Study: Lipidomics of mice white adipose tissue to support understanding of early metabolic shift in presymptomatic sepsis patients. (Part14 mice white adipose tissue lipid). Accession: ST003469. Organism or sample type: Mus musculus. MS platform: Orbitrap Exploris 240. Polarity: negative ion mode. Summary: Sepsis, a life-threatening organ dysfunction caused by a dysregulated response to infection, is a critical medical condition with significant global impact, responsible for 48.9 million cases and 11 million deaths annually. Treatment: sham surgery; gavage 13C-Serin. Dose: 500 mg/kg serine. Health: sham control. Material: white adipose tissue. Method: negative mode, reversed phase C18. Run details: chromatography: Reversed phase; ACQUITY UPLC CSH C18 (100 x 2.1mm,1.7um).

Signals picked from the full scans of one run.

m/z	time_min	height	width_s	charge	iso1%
231.932	20.92	2.1e5	209	-	-
238.932	20.96	2.8e5	236	-	-
306.919	20.97	3.4e5	122	-	-
442.894	20.97	2.2e5	87	-	-
510.881	20.97	2.1e5	110	-	-
578.869	20.98	2.5e5	73	-	-
374.906	20.98	2.2e5	162	-	-
646.856	20.98	2.1e5	22	-	-
714.843	20.99	1.8e5	9	-	-
507.876	21.00	3.0e5	7	-	-
643.850	21.00	2.8e5	7	-	-
575.863	21.00	2.4e5	7	-	-
779.824	21.00	2.4e5	5	-	-
711.838	21.00	2.3e5	5	-	-
847.812	21.00	1.7e5	5	1	77
235.926	21.01	1.3e6	9	-	-
371.901	21.01	4.9e5	9	-	-
439.888	21.01	4.5e5	9	-	-
770.865	21.01	2.4e5	5	1	25
838.852	21.01	1.9e5	5	-	-
488.828	21.01	1.8e5	11	-	-
944.808	21.01	1.6e5	5	-	-
452.922	21.02	1.3e6	7	1	7
362.941	21.02	1.2e6	7	1	18
384.935	21.02	1.2e6	7	1	9
520.910	21.02	1.2e6	6	1	8
202.079	21.02	8.4e5	8	1	11
294.953	21.02	8.0e5	9	1	14
656.885	21.02	7.2e5	5	1	14
724.872	21.02	5.4e5	5	1	18
792.859	21.02	4.6e5	5	1	17
566.903	21.02	4.3e5	6	1	25
604.871	21.02	4.3e5	5	-	-
536.884	21.02	4.2e5	6	-	-
430.928	21.02	4.1e5	7	1	18
672.858	21.02	3.6e5	5	-	-
498.916	21.02	3.5e5	7	1	21
808.833	21.02	3.4e5	5	1	24
634.890	21.02	3.4e5	6	1	27
702.877	21.02	3.2e5	5	1	18
